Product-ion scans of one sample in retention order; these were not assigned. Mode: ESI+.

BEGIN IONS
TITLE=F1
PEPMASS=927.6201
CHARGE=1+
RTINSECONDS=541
927.619 999
927.776 39
927.851 31
END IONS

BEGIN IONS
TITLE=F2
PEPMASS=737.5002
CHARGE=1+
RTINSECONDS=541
737.500 999
737.613 31
737.663 29
END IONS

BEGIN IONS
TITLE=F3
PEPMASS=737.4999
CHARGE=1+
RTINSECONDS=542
737.500 999
END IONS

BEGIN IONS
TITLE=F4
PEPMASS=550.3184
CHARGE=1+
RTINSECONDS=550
139.073 790
155.067 795
169.083 224
197.114 476
213.109 999
227.125 273
230.112 317
244.127 242
255.156 467
271.151 617
313.198 249
371.239 445
387.234 255
445.276 214
END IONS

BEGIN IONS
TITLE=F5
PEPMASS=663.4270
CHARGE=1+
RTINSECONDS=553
663.427 999
END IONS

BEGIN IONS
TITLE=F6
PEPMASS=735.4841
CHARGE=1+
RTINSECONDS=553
735.484 999
END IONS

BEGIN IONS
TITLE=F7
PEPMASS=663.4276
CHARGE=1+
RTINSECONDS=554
663.427 999
END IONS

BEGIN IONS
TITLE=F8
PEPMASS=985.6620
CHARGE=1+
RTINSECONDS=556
985.661 999
985.833 40
985.915 35
END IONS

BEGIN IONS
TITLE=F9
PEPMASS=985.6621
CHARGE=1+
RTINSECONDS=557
985.661 999
985.832 44
985.915 41
END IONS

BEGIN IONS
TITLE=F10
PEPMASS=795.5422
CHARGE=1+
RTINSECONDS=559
795.541 999
END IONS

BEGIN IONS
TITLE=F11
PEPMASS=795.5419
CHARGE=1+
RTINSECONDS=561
795.542 999
END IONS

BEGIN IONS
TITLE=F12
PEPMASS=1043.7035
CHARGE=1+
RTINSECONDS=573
1043.703 999
END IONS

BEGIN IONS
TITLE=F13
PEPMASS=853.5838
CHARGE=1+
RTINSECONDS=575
853.583 999
853.787 32
END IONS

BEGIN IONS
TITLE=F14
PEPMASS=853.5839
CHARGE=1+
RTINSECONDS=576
853.583 999
853.787 29
END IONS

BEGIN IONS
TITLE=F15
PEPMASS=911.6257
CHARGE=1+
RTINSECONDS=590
911.626 999
911.787 28
911.851 30
END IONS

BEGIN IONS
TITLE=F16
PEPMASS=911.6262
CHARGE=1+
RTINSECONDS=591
911.625 999
END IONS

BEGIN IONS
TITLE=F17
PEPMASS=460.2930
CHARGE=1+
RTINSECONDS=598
69.070 960
89.059 979
95.085 744
109.101 665
121.101 733
133.085 999
134.088 481
142.178 685
165.091 672
268.865 483
313.817 629
385.191 504
455.999 846
458.002 670
END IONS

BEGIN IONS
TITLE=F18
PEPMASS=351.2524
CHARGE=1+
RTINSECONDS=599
123.117 194
185.116 127
195.174 156
201.163 251
213.127 133
241.195 195
261.184 155
273.221 228
283.205 736
301.216 625
315.231 286
319.226 245
333.242 999
351.254 565
END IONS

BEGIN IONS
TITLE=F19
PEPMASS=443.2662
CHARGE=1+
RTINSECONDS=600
385.290 999
386.298 208
END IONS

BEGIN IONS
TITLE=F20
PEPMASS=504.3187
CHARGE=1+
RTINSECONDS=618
87.044 999
89.060 397
95.085 622
107.085 593
109.101 544
117.091 574
121.102 423
133.086 377
139.112 376
200.917 376
227.243 388
299.739 392
432.343 395
447.228 388
END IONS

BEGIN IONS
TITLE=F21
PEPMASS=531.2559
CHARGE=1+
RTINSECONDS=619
411.307 33
412.310 8
451.300 9
531.257 999
END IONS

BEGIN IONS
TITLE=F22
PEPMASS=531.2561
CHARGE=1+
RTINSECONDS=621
411.307 32
412.310 8
451.299 8
531.257 999
END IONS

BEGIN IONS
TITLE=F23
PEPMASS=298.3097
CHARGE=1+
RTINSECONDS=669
298.077 282
298.157 23
298.222 27
298.275 230
298.311 999
298.344 51
END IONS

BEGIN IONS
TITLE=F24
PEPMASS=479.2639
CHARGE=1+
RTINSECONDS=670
246.091 199
247.098 92
260.106 339
261.114 143
274.122 246
275.130 87
301.003 76
316.169 139
327.055 82
339.055 78
399.307 999
451.165 396
456.171 128
474.181 504
END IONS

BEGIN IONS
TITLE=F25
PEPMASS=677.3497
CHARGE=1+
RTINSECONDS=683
557.401 30
558.399 10
677.350 999
END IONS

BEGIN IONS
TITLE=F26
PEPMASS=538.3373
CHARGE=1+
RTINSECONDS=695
89.059 42
90.015 46
97.101 50
105.994 41
109.101 44
219.758 44
258.954 48
271.132 47
313.714 42
370.369 42
385.176 71
413.322 999
435.364 41
478.409 49
END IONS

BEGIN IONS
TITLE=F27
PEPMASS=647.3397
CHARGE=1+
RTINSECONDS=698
527.390 35
528.393 10
567.381 5
647.340 999
END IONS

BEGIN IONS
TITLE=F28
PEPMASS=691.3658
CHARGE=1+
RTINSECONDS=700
571.416 32
572.418 11
691.365 999
END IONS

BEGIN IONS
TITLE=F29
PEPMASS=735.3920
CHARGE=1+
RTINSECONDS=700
615.442 25
616.446 11
735.391 999
END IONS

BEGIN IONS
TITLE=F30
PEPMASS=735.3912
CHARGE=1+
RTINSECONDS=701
615.444 22
616.444 10
735.392 999
END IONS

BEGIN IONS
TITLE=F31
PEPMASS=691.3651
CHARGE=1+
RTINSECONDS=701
571.416 33
572.420 11
691.365 999
END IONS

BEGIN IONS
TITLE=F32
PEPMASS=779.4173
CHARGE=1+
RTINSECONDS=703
103.872 6
547.341 5
659.467 24
660.469 8
779.417 999
END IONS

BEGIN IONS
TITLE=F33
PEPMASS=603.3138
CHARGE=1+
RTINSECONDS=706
483.365 38
484.365 7
523.351 5
603.313 999
END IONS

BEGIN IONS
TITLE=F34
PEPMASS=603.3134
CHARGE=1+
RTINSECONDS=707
132.971 5
244.734 6
297.241 5
483.364 54
484.366 8
523.349 9
603.314 999
END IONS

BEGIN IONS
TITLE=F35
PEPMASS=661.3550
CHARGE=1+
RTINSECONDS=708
182.844 6
195.099 7
405.223 13
489.352 23
527.333 7
541.403 37
542.407 11
661.355 999
END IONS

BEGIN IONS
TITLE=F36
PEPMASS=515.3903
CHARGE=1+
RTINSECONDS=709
395.311 10
399.190 5
515.387 999
END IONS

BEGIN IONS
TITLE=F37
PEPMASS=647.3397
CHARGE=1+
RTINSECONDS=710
297.239 9
527.390 28
528.390 14
567.377 7
647.339 999
END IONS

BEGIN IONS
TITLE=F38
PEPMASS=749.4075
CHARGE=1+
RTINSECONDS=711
116.865 8
171.004 8
313.902 8
360.960 7
385.177 111
386.181 108
387.178 35
388.175 8
482.667 8
578.521 7
629.451 22
630.456 9
655.930 8
749.405 999
END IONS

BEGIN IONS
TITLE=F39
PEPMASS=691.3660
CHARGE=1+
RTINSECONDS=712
152.020 6
225.109 10
435.232 12
489.353 12
519.363 15
571.416 28
572.418 13
691.359 999
END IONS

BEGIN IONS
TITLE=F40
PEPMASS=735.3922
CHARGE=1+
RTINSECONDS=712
93.916 6
176.173 6
183.178 6
185.023 10
195.853 6
293.749 6
304.003 7
463.254 7
485.178 7
571.409 6
615.443 36
616.440 6
713.425 6
735.393 999
END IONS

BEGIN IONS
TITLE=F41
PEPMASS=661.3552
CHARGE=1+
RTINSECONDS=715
541.406 36
542.408 14
581.397 6
661.355 999
END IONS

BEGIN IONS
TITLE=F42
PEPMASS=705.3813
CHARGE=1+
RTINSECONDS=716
585.432 31
586.432 7
705.380 999
END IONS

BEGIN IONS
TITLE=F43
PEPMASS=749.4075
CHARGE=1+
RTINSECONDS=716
629.459 23
630.457 8
749.407 999
END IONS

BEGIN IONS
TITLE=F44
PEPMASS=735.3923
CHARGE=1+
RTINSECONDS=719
91.055 11
128.964 10
149.117 10
205.203 11
216.250 11
285.216 11
341.993 10
438.889 10
615.450 41
689.454 11
701.484 10
705.431 11
735.393 999
END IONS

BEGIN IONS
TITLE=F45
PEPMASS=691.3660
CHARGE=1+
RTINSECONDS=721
117.054 306
119.846 312
122.953 290
139.041 326
152.022 304
171.173 344
253.017 497
284.959 297
357.771 296
361.204 302
455.519 328
466.480 328
569.626 357
571.412 999
END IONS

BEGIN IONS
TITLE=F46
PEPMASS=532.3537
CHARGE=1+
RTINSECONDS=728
319.107 49
375.171 999
393.177 21
431.233 441
487.296 119
END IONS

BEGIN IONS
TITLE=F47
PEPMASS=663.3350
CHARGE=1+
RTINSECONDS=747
53.994 18
78.025 21
195.876 27
251.877 23
302.085 25
302.801 22
459.444 22
495.264 225
543.380 45
551.323 57
663.335 999
END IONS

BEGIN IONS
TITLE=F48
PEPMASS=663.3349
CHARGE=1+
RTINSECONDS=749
72.009 27
95.032 36
121.045 27
177.819 25
351.383 26
439.199 52
476.727 27
495.263 194
543.381 39
551.319 82
603.306 28
627.464 26
645.183 28
663.326 999
END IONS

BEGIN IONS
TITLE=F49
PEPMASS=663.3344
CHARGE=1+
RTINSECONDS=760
264.218 33
283.262 233
284.265 152
338.127 31
414.089 43
439.203 30
495.264 289
500.476 31
510.802 33
512.983 31
551.329 113
568.461 34
618.591 36
663.328 999
END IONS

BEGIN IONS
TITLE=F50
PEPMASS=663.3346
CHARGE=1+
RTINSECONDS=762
119.885 38
124.858 33
151.154 32
202.885 33
237.187 34
283.262 79
284.265 75
439.200 49
495.266 352
543.385 52
551.324 113
553.494 35
659.516 36
663.327 999
END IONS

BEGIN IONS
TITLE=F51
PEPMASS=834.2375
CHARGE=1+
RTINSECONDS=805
91.057 307
167.055 614
225.043 379
239.094 899
285.008 274
299.061 999
300.061 410
301.057 405
355.069 759
356.069 470
357.067 579
359.026 409
360.028 260
361.024 307
END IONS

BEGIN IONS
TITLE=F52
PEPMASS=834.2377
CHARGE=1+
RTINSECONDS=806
91.057 242
167.055 515
225.042 245
239.094 765
241.091 239
285.008 213
299.061 999
300.061 417
301.059 430
355.069 792
356.069 394
357.067 546
359.028 388
361.025 245
END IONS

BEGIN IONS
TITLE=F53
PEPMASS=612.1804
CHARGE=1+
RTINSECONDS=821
91.057 459
167.055 288
239.094 568
240.095 172
241.091 237
285.008 219
299.061 386
300.061 168
301.058 285
355.068 581
356.069 372
357.066 999
375.077 183
420.992 225
END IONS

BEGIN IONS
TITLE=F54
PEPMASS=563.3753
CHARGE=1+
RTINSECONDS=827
94.047 16
100.907 15
137.849 15
142.937 25
165.831 14
181.047 46
209.116 583
237.111 599
255.121 16
265.178 28
309.330 16
344.320 14
367.261 14
563.374 999
END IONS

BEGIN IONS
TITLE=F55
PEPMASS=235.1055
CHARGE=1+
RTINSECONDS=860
111.053 150
119.085 11
131.974 27
151.039 495
175.112 13
189.091 11
207.052 11
211.927 17
217.085 13
217.121 22
217.158 16
224.899 10
226.893 13
235.106 999
END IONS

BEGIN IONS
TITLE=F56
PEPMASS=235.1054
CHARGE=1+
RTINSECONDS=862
111.053 176
113.964 17
131.974 15
147.117 12
151.038 511
175.075 13
189.091 12
189.127 12
193.121 13
211.927 21
217.122 22
217.158 20
226.893 12
235.106 999
END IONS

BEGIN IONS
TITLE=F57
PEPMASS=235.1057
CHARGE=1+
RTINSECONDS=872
111.053 177
131.973 16
151.039 462
175.075 10
189.091 14
191.143 10
207.101 12
211.928 11
217.086 15
217.122 17
217.158 24
235.106 999
END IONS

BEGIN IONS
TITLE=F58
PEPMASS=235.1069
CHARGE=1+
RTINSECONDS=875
111.053 172
131.973 10
151.038 443
161.095 9
175.112 12
177.127 11
179.106 12
189.090 11
189.163 11
211.927 19
217.085 11
217.122 10
217.159 19
235.106 999
END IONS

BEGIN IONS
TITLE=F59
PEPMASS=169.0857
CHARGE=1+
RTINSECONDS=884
81.069 28
95.085 60
109.028 30
109.064 122
111.043 59
123.080 129
127.075 101
141.054 115
141.069 30
141.091 89
151.075 224
151.110 20
154.025 26
169.085 999
END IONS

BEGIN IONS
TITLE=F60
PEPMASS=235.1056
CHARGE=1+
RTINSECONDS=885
111.053 163
147.116 11
151.039 476
151.074 12
175.074 10
179.106 11
189.126 11
189.163 12
211.927 13
217.084 18
217.121 21
217.158 12
229.925 10
235.106 999
END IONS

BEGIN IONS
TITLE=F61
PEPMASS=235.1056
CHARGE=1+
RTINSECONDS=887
111.053 158
131.974 13
151.039 467
175.074 11
175.110 12
175.148 11
193.121 11
217.085 16
217.121 13
217.158 16
235.106 999
END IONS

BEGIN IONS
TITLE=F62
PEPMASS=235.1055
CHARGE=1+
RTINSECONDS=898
95.085 10
111.053 190
131.974 12
151.038 481
175.111 13
199.148 11
207.053 13
211.927 11
217.122 19
217.159 16
235.106 999
END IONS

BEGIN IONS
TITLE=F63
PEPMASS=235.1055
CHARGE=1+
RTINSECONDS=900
111.053 160
151.039 458
217.084 11
217.121 11
217.159 17
235.106 999
END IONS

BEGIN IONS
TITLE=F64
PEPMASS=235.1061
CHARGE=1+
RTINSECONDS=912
60.955 17
69.070 16
111.053 131
131.085 22
151.039 438
161.096 18
175.111 18
189.091 31
189.163 19
193.122 27
207.080 18
217.086 32
217.158 27
235.107 999
END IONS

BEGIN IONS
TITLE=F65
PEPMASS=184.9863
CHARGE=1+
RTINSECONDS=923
86.968 510
107.977 478
117.117 644
132.966 999
157.064 490
157.101 923
161.969 678
END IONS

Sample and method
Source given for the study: environmental samples
Acquired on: LTQ Orbitrap Elite
Material: sea spray aerosol on filter
Project: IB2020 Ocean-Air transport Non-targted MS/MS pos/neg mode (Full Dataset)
